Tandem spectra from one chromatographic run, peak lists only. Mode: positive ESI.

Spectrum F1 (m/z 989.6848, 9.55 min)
99.082 6
133.086 7
151.112 9
156.070 6
214.158 8
240.165 7
269.005 7
287.150 6
302.213 10
355.237 7
389.771 7
428.191 6
674.381 7
741.437 7
746.970 8
776.001 10
839.567 6
879.604 6
905.591 6
906.029 6
910.582 7
911.187 8
912.612 6
937.206 7
969.531 6
970.631 8
985.618 8
985.691 9
986.075 8
986.610 7
986.691 9
987.218 8
987.290 9
987.661 10
987.709 7
989.679 100

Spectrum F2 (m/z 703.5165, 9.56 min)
81.030 8
97.090 10
99.079 10
108.089 20
117.094 11
215.151 10
224.101 9
229.043 9
233.176 8
239.054 9
273.187 9
307.702 10
408.971 8
420.288 12
531.028 8
583.392 8
619.345 12
623.366 8
632.762 8
667.812 10
687.784 9
692.826 9
700.162 8
700.470 18
700.519 13
700.575 8
700.668 10
701.139 11
701.355 17
701.457 14
701.522 10
701.815 11
701.964 9
703.514 100

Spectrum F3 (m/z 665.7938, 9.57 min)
156.094 18
157.108 17
175.131 27
184.065 21
186.124 39
233.171 17
249.158 18
378.328 21
383.183 22
440.204 22
447.301 21
496.331 19
549.283 20
558.036 17
604.796 18
643.683 18
662.118 18
662.272 24
662.454 33
662.785 17
663.455 100

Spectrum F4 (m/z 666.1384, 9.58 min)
107.080 28
117.088 28
177.086 31
177.130 39
184.073 27
195.096 26
248.081 26
325.883 37
326.230 33
328.916 27
383.258 27
447.286 56
459.203 26
467.300 39
526.857 54
532.302 30
546.939 27
573.634 26
621.936 35
625.428 40
661.945 26
663.460 100
663.496 84

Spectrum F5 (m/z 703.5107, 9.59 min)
145.102 7
175.120 7
215.147 9
244.167 8
254.182 11
268.208 7
313.123 6
317.089 9
333.259 8
364.209 7
401.228 10
409.260 8
425.793 13
438.301 7
525.345 7
536.122 7
538.819 6
546.726 6
593.884 8
601.737 7
653.352 8
677.464 8
699.993 6
700.159 9
700.451 6
700.501 11
700.668 6
700.786 10
701.132 11
701.360 7
701.468 29
701.562 12
701.814 8
703.518 100

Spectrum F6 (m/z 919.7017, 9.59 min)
133.084 5
251.175 8
409.230 7
479.314 5
487.364 6
511.908 5
513.269 5
601.855 10
609.406 6
611.407 5
613.406 5
629.404 6
641.945 5
661.451 5
677.991 5
685.065 7
685.422 6
789.974 8
807.712 5
834.551 4
835.013 5
838.553 19
915.619 8
915.680 9
915.842 5
916.699 8
916.764 6
917.127 13
917.562 9
917.654 6
917.689 11
917.979 15
919.708 100

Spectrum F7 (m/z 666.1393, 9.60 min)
147.120 37
157.101 35
233.135 40
247.836 55
251.062 36
268.267 41
292.182 53
305.870 42
332.216 35
365.210 33
409.251 46
452.314 41
456.345 32
495.272 82
551.320 46
554.875 32
572.876 53
595.826 35
605.175 40
621.413 38
662.611 41
662.803 42
662.970 47
663.461 100
664.470 63
664.554 44

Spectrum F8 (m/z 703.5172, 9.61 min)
137.059 7
247.830 7
248.171 7
264.182 6
278.936 7
280.272 9
283.696 11
291.006 7
299.731 7
324.884 7
330.226 7
341.190 7
343.170 8
407.290 6
456.394 7
532.357 7
533.340 7
583.366 7
591.045 6
696.714 6
700.273 13
700.351 9
700.497 12
700.956 17
701.039 6
701.393 8
701.455 12
701.539 10
701.616 7
703.515 100

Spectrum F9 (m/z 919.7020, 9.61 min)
87.044 6
125.053 5
127.067 6
233.082 5
285.126 5
297.161 7
309.284 6
424.321 5
447.301 7
454.291 5
529.374 6
569.283 5
587.254 6
610.880 7
677.954 5
679.113 5
750.507 7
770.205 8
777.511 6
791.001 10
803.604 7
820.017 6
831.560 6
833.580 6
841.590 5
883.869 8
903.675 6
915.601 17
916.133 11
916.235 9
916.579 11
916.758 7
916.796 6
917.637 6
917.702 20
919.699 100

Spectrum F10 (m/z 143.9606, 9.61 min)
92.948 3
102.950 3
108.945 4
110.894 3
114.953 4
121.933 2
121.966 100
122.067 2
128.961 2
131.959 37

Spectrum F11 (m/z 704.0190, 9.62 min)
115.075 12
117.086 7
171.106 5
175.132 7
195.809 5
236.158 5
305.004 7
309.246 6
324.883 6
335.770 7
347.105 5
349.281 5
394.225 5
397.145 6
455.302 5
575.098 8
604.535 5
648.701 6
686.458 8
700.048 6
700.292 6
700.497 12
700.657 8
700.956 7
701.137 5
701.479 18
701.557 7
702.052 5
702.252 7
702.439 7
702.484 24
704.015 100

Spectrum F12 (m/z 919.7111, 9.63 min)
199.136 5
273.130 6
306.243 5
310.283 7
333.181 5
344.046 6
363.041 4
369.241 4
377.154 5
393.315 4
475.993 4
556.504 5
580.339 4
583.352 6
628.053 4
677.985 7
695.430 5
718.472 5
728.429 4
729.619 4
743.026 4
789.981 5
794.984 4
804.845 6
838.560 10
839.046 11
852.572 6
859.563 4
899.235 6
916.116 23
916.165 12
916.628 14
917.644 6
917.723 5
918.095 5
919.701 100

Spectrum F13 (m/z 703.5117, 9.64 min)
99.079 5
198.972 5
209.075 5
228.819 6
246.003 5
264.171 7
277.223 10
283.267 5
316.126 6
335.784 6
356.946 5
423.364 6
457.308 5
479.342 6
482.392 5
489.336 5
546.736 5
569.372 6
660.950 5
682.236 5
686.379 5
699.980 9
700.078 5
700.294 5
700.490 7
700.780 5
701.453 8
701.495 18
701.984 9
703.517 100

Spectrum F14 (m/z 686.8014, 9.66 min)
101.092 11
117.088 22
175.133 14
186.122 20
247.833 11
261.182 11
305.881 10
403.248 15
667.455 19
668.118 21
679.462 14
683.318 16
683.483 100
683.785 11
683.873 12
683.940 14
683.984 51
684.299 16
684.464 30
684.522 25
684.809 17
684.957 15
686.797 73

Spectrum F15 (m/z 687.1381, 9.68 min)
108.085 17
175.111 14
175.133 22
214.143 15
228.813 11
241.264 17
321.204 11
322.215 12
351.729 16
355.137 13
360.242 12
369.249 16
455.158 12
464.896 11
524.341 13
663.123 12
683.334 12
683.481 43
683.986 100
684.481 53
684.995 11
685.344 17
685.391 23
685.441 45
685.510 13
685.557 20
687.140 91

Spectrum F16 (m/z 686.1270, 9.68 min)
81.022 13
108.084 28
168.125 13
239.830 17
283.263 14
349.163 14
351.743 15
356.259 15
368.405 15
416.183 15
419.230 16
503.332 14
525.849 28
556.346 15
604.017 13
647.373 14
668.109 14
682.476 13
682.588 18
683.477 32
683.985 67
684.468 54
684.535 20
686.132 100

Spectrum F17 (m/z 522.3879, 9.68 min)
165.015 16
184.028 8
243.128 10
267.148 8
267.177 12
270.320 22
270.800 9
271.318 9
281.129 8
284.327 8
284.819 8
298.342 39
299.360 12
305.165 11
322.140 10
351.039 8
352.839 14
355.123 7
357.155 9
453.430 8
474.305 7
480.998 10
482.102 9
483.988 8
496.829 13
519.266 10
519.346 9
520.334 24
522.382 100

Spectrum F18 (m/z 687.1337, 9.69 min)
115.079 5
175.138 7
186.124 5
188.020 5
244.166 6
264.172 5
285.854 5
336.728 5
344.903 5
364.162 5
403.245 13
421.965 5
511.353 5
561.844 6
629.161 6
683.335 5
683.481 20
683.545 12
683.810 5
683.982 40
684.494 23
684.789 5
684.966 8
685.147 8
685.365 9
685.445 28
685.480 29
687.135 100

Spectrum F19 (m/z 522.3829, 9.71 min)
151.073 6
165.048 10
171.062 12
181.082 7
196.091 9
201.112 8
223.034 9
229.102 7
233.122 6
250.882 7
251.122 8
263.012 8
266.272 7
268.304 8
270.316 7
271.265 8
272.123 10
279.272 8
298.344 26
337.153 7
357.013 9
403.205 8
419.168 7
431.170 7
477.429 9
519.011 7
519.303 7
519.347 11
520.147 10
520.306 8
520.363 15
520.447 8
522.385 100

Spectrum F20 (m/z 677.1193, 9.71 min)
97.062 16
117.089 13
156.087 13
175.134 19
191.039 13
198.167 13
209.140 13
215.171 15
227.809 15
233.172 28
247.829 12
267.170 20
270.882 14
283.262 14
320.186 14
345.080 12
370.236 14
381.179 15
387.238 14
408.272 17
454.962 15
554.368 15
583.396 27
584.139 14
602.398 12
673.462 36
674.395 16
674.465 39
675.105 13
675.161 13
675.393 26
675.478 13
675.536 31
677.119 100

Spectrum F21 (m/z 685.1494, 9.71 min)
121.956 13
237.112 12
247.820 12
251.121 18
254.182 13
305.864 13
307.142 12
314.700 13
380.251 12
403.250 16
418.233 12
423.062 11
425.191 14
547.063 12
604.393 12
625.298 16
633.648 16
657.806 13
681.446 14
681.504 35
682.472 21
682.979 21
683.485 100
683.556 14
683.584 12

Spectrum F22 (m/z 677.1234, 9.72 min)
115.072 12
123.037 10
157.122 13
215.154 12
227.809 8
231.111 8
233.179 9
243.162 13
244.169 15
247.833 14
267.179 15
273.189 13
291.211 11
301.201 18
389.244 8
415.334 8
447.296 13
467.807 8
525.346 9
535.429 8
554.871 17
612.412 8
620.423 7
673.448 10
674.471 11
674.588 8
674.982 15
675.220 7
675.376 13
675.467 13
675.516 9
677.114 100

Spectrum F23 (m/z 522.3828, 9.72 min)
134.074 4
161.055 5
191.066 4
225.102 7
242.986 5
251.123 5
252.267 8
265.095 5
266.139 6
269.316 6
270.312 10
270.969 4
283.266 5
296.326 5
298.344 26
299.146 5
307.149 5
343.222 6
353.299 5
357.170 7
357.215 7
365.185 7
367.176 4
373.060 8
415.096 5
437.252 6
439.914 6
513.383 8
519.431 11
520.319 5
520.511 9
522.383 100

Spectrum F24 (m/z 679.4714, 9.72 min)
81.030 9
117.092 9
173.122 8
175.133 9
185.116 13
215.135 6
228.816 13
244.170 7
261.124 6
264.264 9
267.185 7
273.173 7
291.215 13
300.080 6
301.190 6
305.199 7
391.093 6
400.267 7
406.309 6
409.777 7
411.202 6
481.004 6
515.830 6
545.036 7
545.365 6
555.253 9
661.447 10
674.781 8
676.785 100
677.121 82
677.208 6
677.368 6
677.454 52
677.521 12
677.790 16

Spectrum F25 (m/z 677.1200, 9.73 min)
115.078 11
157.120 10
175.133 9
185.119 10
200.122 12
215.146 8
243.148 9
248.166 10
267.174 10
283.261 9
301.700 9
305.866 18
344.226 8
351.225 10
428.243 8
438.786 8
467.300 7
506.347 9
612.431 7
618.866 7
673.414 16
673.471 19
673.971 15
674.493 14
674.541 14
675.385 16
675.476 29
677.116 100

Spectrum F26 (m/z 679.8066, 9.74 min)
81.031 12
117.090 30
125.094 9
169.198 9
175.129 14
186.121 14
228.818 10
235.174 9
287.195 9
301.208 9
302.739 14
351.135 9
390.244 12
443.372 12
487.325 11
496.314 13
511.092 11
554.376 10
555.887 8
563.361 11
612.419 10
658.127 9
662.457 11
664.648 10
675.829 9
676.783 66
677.116 100
677.452 89
677.793 25
678.125 13
678.195 11

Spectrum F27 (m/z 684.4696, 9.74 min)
117.092 88
123.035 72
199.011 44
200.991 44
215.154 47
231.908 50
244.169 54
266.842 54
273.193 53
284.268 58
325.216 43
352.254 54
355.261 51
363.914 75
561.344 46
575.338 50
617.884 43
641.936 49
676.839 49
680.499 43
680.982 100
682.469 79
682.496 79

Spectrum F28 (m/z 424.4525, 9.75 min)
97.066 3
109.102 4
115.964 4
127.088 2
158.969 4
165.089 3
173.072 3
177.087 4
181.057 3
181.086 3
198.861 3
200.195 6
205.083 4
211.147 2
216.087 3
221.120 3
271.261 3
296.157 3
331.012 3
343.087 4
343.214 2
350.203 2
357.298 3
363.099 3
364.815 3
375.189 3
379.050 3
380.201 3
400.165 3
402.292 4
405.163 3
421.358 3
422.180 3
422.213 6
422.263 3
424.451 100

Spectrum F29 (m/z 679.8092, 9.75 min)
117.089 14
157.105 8
175.135 9
185.117 5
186.122 8
239.129 6
243.151 6
243.181 7
247.824 5
267.178 12
267.847 8
273.188 10
292.309 11
301.200 7
343.887 5
344.228 5
379.253 5
447.286 6
467.310 5
467.803 9
485.231 6
525.349 7
554.365 6
567.475 8
583.892 11
640.927 8
657.439 6
676.359 6
676.787 63
677.123 100
677.378 10
677.454 37
677.530 11
677.779 25
678.114 6

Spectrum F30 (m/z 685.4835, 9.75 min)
233.146 31
233.169 34
248.165 35
271.182 38
282.192 41
304.127 30
305.199 32
305.880 32
319.225 34
351.232 34
353.146 40
455.221 31
459.252 34
495.824 34
515.324 32
634.424 33
646.206 39
653.338 33
663.110 34
681.539 34
682.484 45
682.530 38
683.114 32
683.490 100

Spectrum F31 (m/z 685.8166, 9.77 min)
99.078 46
117.091 35
193.087 22
225.107 27
233.175 42
267.173 33
268.205 25
272.166 22
273.193 23
311.289 25
447.277 24
527.358 23
542.673 26
612.942 31
628.414 27
661.881 25
669.417 28
671.299 22
682.159 23
682.524 35
683.488 100
683.550 37
683.987 79

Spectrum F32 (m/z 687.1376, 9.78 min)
137.107 2
157.121 2
174.076 2
186.124 2
243.124 2
273.694 3
285.855 2
313.194 3
460.656 2
525.355 4
649.420 2
664.956 2
670.463 4
679.497 2
679.797 2
683.498 2
683.532 2
683.979 8
684.463 7
684.958 7
685.353 3
685.389 3
685.446 12
687.135 100

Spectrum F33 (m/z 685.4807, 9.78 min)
79.066 19
113.130 17
166.137 19
215.160 19
247.827 26
252.835 24
265.151 17
285.204 20
287.179 22
335.185 18
375.235 20
387.238 16
612.409 26
620.649 23
649.289 22
663.711 19
681.816 33
682.470 30
682.975 23
683.486 100
683.951 29
685.489 40

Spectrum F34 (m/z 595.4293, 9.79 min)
108.086 6
114.140 7
123.040 10
184.092 8
191.022 7
203.045 4
206.140 6
214.987 7
221.017 9
236.069 6
248.994 6
256.971 8
260.098 6
264.006 5
292.991 5
293.109 6
295.095 6
309.063 6
309.323 5
311.824 6
314.263 6
327.346 5
330.185 4
430.291 5
449.220 5
503.218 5
533.272 6
536.620 4
540.988 6
554.302 6
592.387 4
593.365 9
593.597 8
595.426 100

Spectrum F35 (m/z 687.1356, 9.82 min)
186.122 3
209.078 2
213.113 3
228.818 2
267.178 2
291.222 2
324.885 2
331.229 3
371.733 2
496.870 2
566.057 3
633.693 2
641.472 2
683.804 2
684.449 3
684.492 3
684.782 3
684.961 5
685.324 2
685.377 3
685.447 6
687.135 100

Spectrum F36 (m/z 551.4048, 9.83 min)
85.099 6
101.068 6
210.998 5
215.073 5
247.120 6
251.090 7
269.144 8
283.118 6
296.206 5
298.349 100
299.343 12
302.072 5
311.088 9
311.287 5
335.110 6
354.971 5
362.206 6
363.174 5
381.372 6
403.192 6
434.327 6
497.694 5
504.088 7
507.395 7
536.907 8
545.531 5
548.082 7
548.606 38
548.998 6
549.228 6
549.347 5
549.522 8
549.612 28
551.398 43

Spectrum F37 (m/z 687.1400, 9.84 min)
81.029 3
115.077 3
117.089 3
175.132 3
247.839 3
267.180 5
286.869 3
305.876 2
315.137 2
325.220 3
367.213 2
389.250 2
409.767 2
665.453 3
683.474 3
683.988 3
684.463 9
684.958 4
685.143 4
685.371 4
685.433 8
685.544 4
687.134 100

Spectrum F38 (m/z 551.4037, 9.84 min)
83.057 6
118.967 7
123.046 7
124.082 7
165.116 7
173.133 9
197.117 6
211.097 9
243.944 7
250.114 10
268.163 7
283.196 8
298.349 90
299.343 22
300.288 6
321.131 11
322.172 9
329.193 8
337.150 6
348.994 6
372.964 7
384.164 8
395.243 9
399.196 10
417.014 9
471.368 8
504.016 7
511.328 6
540.307 6
547.653 6
548.252 7
548.378 9
548.618 49
549.279 10
549.621 32
551.401 100

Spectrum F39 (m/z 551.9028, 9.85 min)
159.007 10
270.211 9
284.119 9
298.349 100
324.174 13
337.199 9
350.215 10
413.036 10
506.989 9
546.653 11
548.606 29
548.669 9
549.280 12
549.357 11
549.621 22
550.394 23

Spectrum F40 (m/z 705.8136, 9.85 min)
196.851 5
219.088 7
228.163 6
247.828 6
313.150 5
339.215 8
408.759 5
411.309 6
474.467 5
523.480 5
551.704 5
554.846 5
583.381 5
584.382 5
603.458 5
647.440 5
654.406 5
661.275 5
686.801 6
687.133 8
687.469 10
701.986 10
702.484 16
702.987 11
703.248 7
703.515 96
703.678 8
704.017 100
705.814 23
